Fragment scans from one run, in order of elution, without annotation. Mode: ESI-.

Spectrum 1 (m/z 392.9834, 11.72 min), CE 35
> (375.9886 71)
> (357.2119 125)
> (349.0855 28)
> (347.0043 381)
> (316.9839 23)
> (308.8880 554)
> (302.8418 40)
> (278.9193 40)
> (265.0585 25)
> (259.0319 59)
> (256.7698 79)
> (246.9075 22)
> (244.7603 120)
> (242.8343 45)
> (220.9284 44)
> (207.0894 999)
> (167.0951 57)
> (165.2130 31)

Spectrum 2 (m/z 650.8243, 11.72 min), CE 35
> (604.9916 157)
> (566.7828 999)
> (530.6603 49)
> (523.3962 38)
> (482.7575 154)
> (464.8882 69)
> (428.9485 22)
> (398.9974 369)
> (381.0660 50)

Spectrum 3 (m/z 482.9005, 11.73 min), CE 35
> (464.9372 20)
> (437.0586 48)
> (427.2300 22)
> (398.8462 999)
> (314.9476 69)
> (311.1942 41)
> (297.1034 32)
> (230.9945 139)
> (146.9342 31)

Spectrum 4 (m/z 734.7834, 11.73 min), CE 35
> (688.6190 294)
> (674.7228 40)
> (650.8438 999)
> (650.1526 36)
> (606.6373 20)
> (604.5413 162)
> (591.0307 57)
> (584.6447 30)
> (566.5848 304)
> (564.5494 25)
> (548.8680 78)
> (526.9138 34)
> (520.8029 32)
> (499.9690 33)
> (482.8265 192)
> (398.7227 112)
> (380.7479 52)
> (276.2578 30)

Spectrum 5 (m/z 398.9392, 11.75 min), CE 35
> (381.0495 152)
> (380.2197 55)
> (353.1239 218)
> (342.0225 64)
> (337.3023 32)
> (318.9159 30)
> (314.9121 999)
> (283.1934 57)
> (232.9943 50)
> (231.0691 691)
> (195.2490 82)
> (187.1697 29)
> (147.0078 136)

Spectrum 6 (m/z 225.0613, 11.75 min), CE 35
> (179.0202 999)

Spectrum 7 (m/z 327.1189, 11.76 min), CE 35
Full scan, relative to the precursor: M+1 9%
> (309.1280 999)
> (291.1031 54)
> (281.0848 66)
> (261.3210 51)
> (237.1987 151)
> (147.0011 94)
> (140.9802 96)
> (132.9681 26)
> (118.9772 62)
> (113.1028 26)
> (111.1103 52)

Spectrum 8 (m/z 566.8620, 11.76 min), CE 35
> (549.0314 40)
> (520.8116 408)
> (492.7690 106)
> (490.7592 28)
> (482.6980 572)
> (480.8132 78)
> (458.9200 73)
> (399.0601 88)
> (383.1636 36)
> (381.0927 999)
> (380.1572 43)
> (356.1495 97)
> (325.0960 82)
> (324.0757 172)

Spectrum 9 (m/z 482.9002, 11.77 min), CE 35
> (464.8732 79)
> (437.0672 68)
> (421.7243 102)
> (407.0620 46)
> (398.9616 999)
> (398.3377 309)
> (397.3180 79)
> (392.8061 110)
> (349.0754 37)
> (338.9449 38)
> (335.0625 73)
> (333.0942 128)
> (315.1127 115)
> (297.1191 211)
> (255.0530 51)
> (236.9792 174)
> (230.8453 130)
> (146.9907 72)

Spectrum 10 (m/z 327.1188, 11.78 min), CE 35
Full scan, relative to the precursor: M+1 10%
> (308.8140 999)
> (283.2966 310)
> (281.1824 65)
> (251.2192 89)
> (241.2807 56)
> (236.9848 87)
> (223.1550 80)
> (189.0162 140)
> (175.0952 56)
> (139.1345 63)
> (129.0392 137)
> (114.9746 174)
> (113.1190 138)

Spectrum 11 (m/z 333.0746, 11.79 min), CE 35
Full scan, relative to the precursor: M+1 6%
> (146.9561 999)
> (129.0309 107)

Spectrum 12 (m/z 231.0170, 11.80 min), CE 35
> (147.0097 999)

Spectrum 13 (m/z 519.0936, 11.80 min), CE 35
> (501.0942 157)
> (434.8793 61)
> (401.4163 173)
> (399.3442 625)
> (357.1564 301)
> (333.2148 999)
> (309.3375 71)
> (260.8900 170)
> (259.2852 122)

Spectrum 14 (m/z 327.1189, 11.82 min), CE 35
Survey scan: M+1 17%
> (309.1043 999)
> (297.0625 102)
> (267.2813 176)
> (237.1461 331)
> (191.0116 124)
> (182.8914 43)
> (147.0028 475)
> (130.9501 61)
> (128.9856 181)
> (112.8982 69)
> (100.9339 43)

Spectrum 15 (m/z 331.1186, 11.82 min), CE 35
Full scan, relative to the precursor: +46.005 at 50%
> (241.1094 23)
> (152.9906 25)
> (146.9436 999)
> (128.9478 121)

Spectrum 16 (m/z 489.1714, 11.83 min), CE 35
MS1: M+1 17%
> (443.0298 48)
> (404.9666 25)
> (341.2111 999)
> (301.2690 32)
> (178.9447 21)
> (147.0363 796)

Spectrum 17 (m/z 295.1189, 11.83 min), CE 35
> (277.0395 160)
> (255.2858 40)
> (248.8637 107)
> (220.9606 57)
> (210.8606 77)
> (207.0981 47)
> (205.0309 181)
> (194.8925 44)
> (185.2093 87)
> (174.9220 43)
> (164.9876 50)
> (147.0975 999)
> (144.9948 36)
> (129.0003 137)
> (115.0760 25)
> (110.9393 76)
> (108.9954 398)

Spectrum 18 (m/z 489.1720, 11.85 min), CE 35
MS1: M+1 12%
> (471.1049 28)
> (443.2147 46)
> (400.9894 22)
> (391.2440 26)
> (341.1700 999)
> (305.1472 55)
> (207.0039 20)
> (179.0477 28)
> (146.9823 910)

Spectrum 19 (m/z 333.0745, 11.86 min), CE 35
> (241.0816 39)
> (152.9706 52)
> (146.9697 999)
> (129.0448 113)

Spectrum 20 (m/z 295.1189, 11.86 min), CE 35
> (276.9532 149)
> (259.1849 30)
> (251.1459 112)
> (219.0645 85)
> (207.0264 113)
> (205.0937 73)
> (187.0738 52)
> (165.1641 64)
> (151.0706 47)
> (147.8690 61)
> (146.8921 999)
> (128.8992 36)
> (118.9215 55)
> (114.8625 112)

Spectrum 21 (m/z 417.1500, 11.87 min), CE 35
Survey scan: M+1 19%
> (399.3221 112)
> (379.1346 69)
> (345.3098 179)
> (336.9848 57)
> (333.1705 915)
> (327.0357 939)
> (269.1078 214)
> (233.0581 999)
> (215.0051 86)
> (206.9078 154)
> (193.1229 201)
> (148.8969 127)

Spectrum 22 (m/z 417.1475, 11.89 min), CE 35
> (398.9272 352)
> (354.9832 183)
> (344.7452 225)
> (332.9355 144)
> (327.0517 999)
> (325.3961 553)
> (269.2037 854)
> (254.8253 244)
> (251.3036 453)
> (232.8763 700)
> (196.9214 83)
> (146.8267 560)

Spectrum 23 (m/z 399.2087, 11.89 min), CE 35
> (381.8893 425)
> (363.1104 132)
> (324.8795 179)
> (309.0926 193)
> (195.0868 999)
> (165.1592 53)
> (158.9189 45)
> (147.0228 158)

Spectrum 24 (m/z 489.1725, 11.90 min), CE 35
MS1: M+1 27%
> (471.2686 39)
> (401.2947 28)
> (391.0575 75)
> (355.3317 24)
> (341.1109 889)
> (305.0880 107)
> (303.3177 29)
> (301.1528 37)
> (293.3237 20)
> (281.1341 25)
> (261.0269 44)
> (237.1281 187)
> (207.1029 76)
> (179.0473 29)
> (161.0309 43)
> (147.0358 999)

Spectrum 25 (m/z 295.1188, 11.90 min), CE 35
> (277.2070 631)
> (259.1881 570)
> (249.0612 315)
> (217.1676 429)
> (211.0812 138)
> (197.2114 258)
> (186.8779 291)
> (176.9953 353)
> (174.9879 548)
> (158.9022 296)
> (147.0507 999)
> (144.8729 576)
> (111.0787 353)
> (108.9324 676)

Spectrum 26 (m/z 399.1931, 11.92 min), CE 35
> (301.1063 125)
> (195.0136 999)
> (171.8617 135)
> (165.0881 362)
> (146.9732 510)

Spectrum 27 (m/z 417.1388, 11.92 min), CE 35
> (399.0223 839)
> (333.0783 117)
> (329.3285 90)
> (327.0231 553)
> (319.0411 243)
> (268.8872 999)
> (178.7920 271)
> (164.9966 168)
> (146.9102 173)

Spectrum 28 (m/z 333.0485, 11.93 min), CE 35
> (241.0274 41)
> (152.9237 45)
> (147.0327 999)
> (129.0444 131)

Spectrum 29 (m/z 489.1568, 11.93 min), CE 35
> (471.0081 643)
> (399.0334 143)
> (369.1061 95)
> (367.2285 40)
> (363.1673 107)
> (359.1060 70)
> (353.3911 73)
> (341.2522 964)
> (339.2452 39)
> (305.0167 136)
> (237.0825 512)
> (185.1619 37)
> (179.2042 54)
> (161.1895 50)
> (147.0531 999)

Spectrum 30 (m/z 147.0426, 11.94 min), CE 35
> (128.9375 999)
> (103.0120 56)

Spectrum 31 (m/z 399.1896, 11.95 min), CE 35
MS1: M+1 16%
> (338.9355 86)
> (314.7129 58)
> (297.1700 187)
> (279.1695 390)
> (245.2577 251)
> (215.1199 258)
> (194.9028 245)
> (147.1024 999)

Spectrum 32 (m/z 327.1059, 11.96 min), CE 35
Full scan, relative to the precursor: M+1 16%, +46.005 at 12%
> (309.1812 644)
> (285.1694 57)
> (281.1690 253)
> (273.2068 92)
> (251.2493 70)
> (236.9347 999)
> (223.1234 133)
> (219.2189 154)
> (207.1243 122)
> (198.7771 55)
> (178.0011 60)
> (175.0088 182)
> (165.0985 87)
> (147.0808 522)
> (128.9666 97)
> (113.0025 55)
> (104.9389 116)
> (100.9645 81)

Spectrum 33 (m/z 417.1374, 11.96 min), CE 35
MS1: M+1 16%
> (327.0979 456)
> (311.2208 512)
> (268.8597 999)
> (251.0185 90)
> (232.8178 669)
> (178.9774 232)

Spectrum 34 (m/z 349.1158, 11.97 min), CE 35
> (331.0564 999)
> (313.2147 722)
> (287.2440 22)
> (259.2578 53)
> (251.1592 22)
> (195.0669 27)
> (147.1441 45)

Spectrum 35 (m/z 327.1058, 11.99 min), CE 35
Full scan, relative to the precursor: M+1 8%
> (309.2426 713)
> (307.2919 48)
> (285.7654 82)
> (283.0020 105)
> (267.1344 235)
> (261.1950 404)
> (251.1373 310)
> (237.0361 999)
> (230.9650 110)
> (223.1880 114)
> (207.1178 71)
> (183.9565 246)
> (160.9811 72)
> (154.9458 75)
> (150.9742 152)
> (146.8198 807)
> (128.9605 162)
> (96.9469 98)

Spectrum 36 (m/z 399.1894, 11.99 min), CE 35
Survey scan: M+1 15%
> (380.9557 67)
> (247.1340 122)
> (245.0205 171)
> (206.9389 177)
> (203.1749 80)
> (195.0595 406)
> (176.9542 152)
> (157.1876 117)
> (153.0688 53)
> (147.1715 999)
> (128.8664 643)

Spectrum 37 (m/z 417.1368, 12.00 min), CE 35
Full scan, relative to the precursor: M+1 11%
> (399.2971 271)
> (380.9243 246)
> (355.3933 461)
> (288.7977 176)
> (269.2083 999)
> (245.1122 482)
> (232.9995 198)
> (179.0525 327)
> (146.9085 705)

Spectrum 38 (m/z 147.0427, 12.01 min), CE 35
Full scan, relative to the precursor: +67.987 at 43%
> (128.9241 999)
> (103.0335 85)

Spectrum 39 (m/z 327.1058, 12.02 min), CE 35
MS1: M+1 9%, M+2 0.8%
> (309.2710 395)
> (291.0880 111)
> (239.8316 21)
> (237.0995 999)
> (222.9316 36)
> (214.8040 29)
> (207.1626 43)
> (185.2009 51)
> (183.9875 48)
> (146.9459 206)
> (129.0720 20)
> (113.0733 115)
> (100.9754 119)

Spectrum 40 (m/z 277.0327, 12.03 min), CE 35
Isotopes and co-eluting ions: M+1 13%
> (259.2283 334)
> (241.0311 103)
> (240.0443 70)
> (239.0485 999)
> (215.2687 63)
> (203.0657 125)
> (178.9461 114)
> (149.0873 214)
> (129.0175 298)
> (118.9835 56)
> (101.1103 40)

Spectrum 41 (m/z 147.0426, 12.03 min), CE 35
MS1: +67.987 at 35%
> (128.9423 999)
> (102.9657 75)

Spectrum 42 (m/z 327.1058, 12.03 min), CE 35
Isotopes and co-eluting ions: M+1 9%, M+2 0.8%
> (309.8869 267)
> (297.9427 90)
> (292.1171 225)
> (284.1466 166)
> (239.1057 273)
> (238.1999 140)
> (195.9505 86)
> (147.9934 999)
> (147.0034 823)
> (146.0402 746)
> (121.0766 173)

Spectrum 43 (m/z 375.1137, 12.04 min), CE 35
> (357.2914 571)
> (277.1723 910)
> (274.8702 53)
> (249.3033 59)
> (243.0413 61)
> (239.0179 239)
> (236.8277 43)
> (195.0345 999)
> (193.0703 164)
> (190.8026 40)
> (175.1956 54)
> (173.0012 63)
> (166.9973 68)
> (164.9771 282)
> (162.9893 166)
> (158.8989 225)
> (150.9705 100)
> (129.0558 30)

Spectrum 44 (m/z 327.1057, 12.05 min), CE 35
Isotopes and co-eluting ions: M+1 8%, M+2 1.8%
> (146.9662 999)
> (128.9835 49)

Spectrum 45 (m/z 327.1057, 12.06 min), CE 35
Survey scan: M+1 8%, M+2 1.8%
> (268.0876 999)
> (252.0883 267)
> (238.1087 456)
> (215.0949 317)
> (200.0229 192)
> (185.0199 188)
> (177.0102 149)
> (147.8731 255)
> (147.1187 556)
> (119.0985 254)

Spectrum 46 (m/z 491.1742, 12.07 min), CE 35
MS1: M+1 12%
> (473.2054 24)
> (355.1777 191)
> (343.3035 329)
> (342.6653 37)
> (146.9462 999)

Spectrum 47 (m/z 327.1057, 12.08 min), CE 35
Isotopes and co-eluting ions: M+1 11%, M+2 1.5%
> (146.9884 999)
> (129.0426 65)

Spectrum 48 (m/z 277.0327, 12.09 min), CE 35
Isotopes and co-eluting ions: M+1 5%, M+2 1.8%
> (259.2425 26)
> (239.0987 23)
> (96.8565 999)
> (78.8780 67)

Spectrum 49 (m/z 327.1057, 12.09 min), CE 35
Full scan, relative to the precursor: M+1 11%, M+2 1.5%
> (310.2123 999)
> (284.7788 270)
> (284.1572 394)
> (262.2399 421)
> (238.1791 659)
> (207.9548 394)
> (198.0231 164)
> (193.1679 423)
> (184.9504 935)
> (146.9773 518)
> (129.1121 119)

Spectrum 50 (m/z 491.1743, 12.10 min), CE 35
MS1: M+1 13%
> (355.2410 122)
> (343.2233 244)
> (147.0432 999)
> (146.0714 56)

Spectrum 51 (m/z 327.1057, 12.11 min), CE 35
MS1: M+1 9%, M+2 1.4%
> (146.9806 999)
> (129.0103 80)

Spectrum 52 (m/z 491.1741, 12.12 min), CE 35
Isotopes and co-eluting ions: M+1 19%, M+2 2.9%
> (355.1929 95)
> (343.2680 270)
> (147.0334 999)

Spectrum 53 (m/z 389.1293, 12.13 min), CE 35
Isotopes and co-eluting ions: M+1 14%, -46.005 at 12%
> (371.0758 26)
> (343.1730 999)
> (207.1154 756)
> (116.9408 36)

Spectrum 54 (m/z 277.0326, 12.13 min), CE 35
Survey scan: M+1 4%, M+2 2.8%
> (96.9091 999)

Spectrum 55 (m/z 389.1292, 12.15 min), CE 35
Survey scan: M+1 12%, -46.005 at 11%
> (343.2153 999)
> (207.0353 796)

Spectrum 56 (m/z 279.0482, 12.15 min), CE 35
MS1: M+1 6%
> (96.8960 999)
> (78.9132 40)

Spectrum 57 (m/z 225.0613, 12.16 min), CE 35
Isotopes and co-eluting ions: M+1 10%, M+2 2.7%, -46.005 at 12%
> (181.0116 999)

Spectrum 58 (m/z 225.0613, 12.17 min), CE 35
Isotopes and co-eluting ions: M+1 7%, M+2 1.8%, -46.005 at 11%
> (181.0426 999)

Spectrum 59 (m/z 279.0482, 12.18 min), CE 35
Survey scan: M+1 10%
> (96.8591 999)

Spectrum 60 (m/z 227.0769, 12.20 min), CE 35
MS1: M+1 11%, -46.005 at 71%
> (181.0192 999)

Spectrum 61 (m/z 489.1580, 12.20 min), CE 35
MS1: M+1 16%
> (341.0168 94)
> (179.1333 25)
> (147.0581 999)

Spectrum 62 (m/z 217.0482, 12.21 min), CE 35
> (181.0069 999)

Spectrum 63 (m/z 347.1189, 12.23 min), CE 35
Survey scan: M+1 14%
> (330.3693 27)
> (329.1386 100)
> (311.1943 72)
> (215.1404 38)
> (164.9919 999)

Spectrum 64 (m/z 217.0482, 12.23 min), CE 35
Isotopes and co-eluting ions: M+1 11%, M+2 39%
> (180.9589 999)

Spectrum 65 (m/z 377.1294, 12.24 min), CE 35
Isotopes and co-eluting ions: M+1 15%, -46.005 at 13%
> (359.0827 82)
> (341.0773 445)
> (317.1407 39)
> (284.7538 39)
> (280.8842 472)
> (263.1366 44)
> (250.9609 25)
> (221.0468 270)
> (197.0638 23)
> (195.0119 999)
> (190.9245 25)
> (185.0508 32)
> (179.0666 782)
> (160.9805 77)
> (124.8798 20)
> (118.9438 41)
> (112.9049 32)

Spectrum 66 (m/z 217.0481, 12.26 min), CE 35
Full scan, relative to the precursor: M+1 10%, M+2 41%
> (181.0751 999)

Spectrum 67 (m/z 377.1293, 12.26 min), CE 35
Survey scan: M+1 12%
> (358.9196 47)
> (340.9615 256)
> (287.1685 40)
> (280.8290 386)
> (280.1833 67)
> (262.9405 36)
> (221.1183 197)
> (195.0238 999)
> (192.9558 37)
> (179.1128 712)
> (161.0305 112)
> (152.9543 57)

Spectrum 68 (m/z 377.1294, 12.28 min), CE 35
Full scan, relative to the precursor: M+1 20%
> (359.0873 89)
> (341.0967 446)
> (323.0547 25)
> (317.2297 37)
> (301.3035 25)
> (280.8151 309)
> (221.1056 168)
> (194.9586 999)
> (193.0814 24)
> (181.0610 44)
> (178.9423 770)
> (177.1254 22)
> (161.0014 104)
> (152.9983 36)
> (118.9529 32)

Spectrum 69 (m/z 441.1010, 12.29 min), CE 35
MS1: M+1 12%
> (423.2112 105)
> (343.2457 999)
> (259.1390 150)

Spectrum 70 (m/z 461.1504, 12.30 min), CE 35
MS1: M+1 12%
> (415.2093 999)

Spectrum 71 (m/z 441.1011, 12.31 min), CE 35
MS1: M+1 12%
> (423.2811 69)
> (343.1665 999)
> (259.0725 127)

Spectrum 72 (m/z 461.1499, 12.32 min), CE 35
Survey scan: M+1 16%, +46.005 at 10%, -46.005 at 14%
> (415.2903 999)

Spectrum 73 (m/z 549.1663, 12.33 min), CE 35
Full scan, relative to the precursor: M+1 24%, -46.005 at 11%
> (503.2925 999)
> (423.3413 54)
> (367.2776 21)

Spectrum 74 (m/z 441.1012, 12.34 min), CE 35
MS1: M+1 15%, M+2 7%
> (423.2352 64)
> (343.2289 999)
> (259.0636 100)

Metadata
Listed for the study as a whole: Petroselinum crispum, blank sample
Instrument: LTQ-FT (Thermo Fisher Scientific)
Sample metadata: organism: Petroselinum crispum; treatment: cultivation shelf grown, 15N labeled; cultivar: Paramount; tissue: shoot
Title: LC-MS analysis of parsley
Accession: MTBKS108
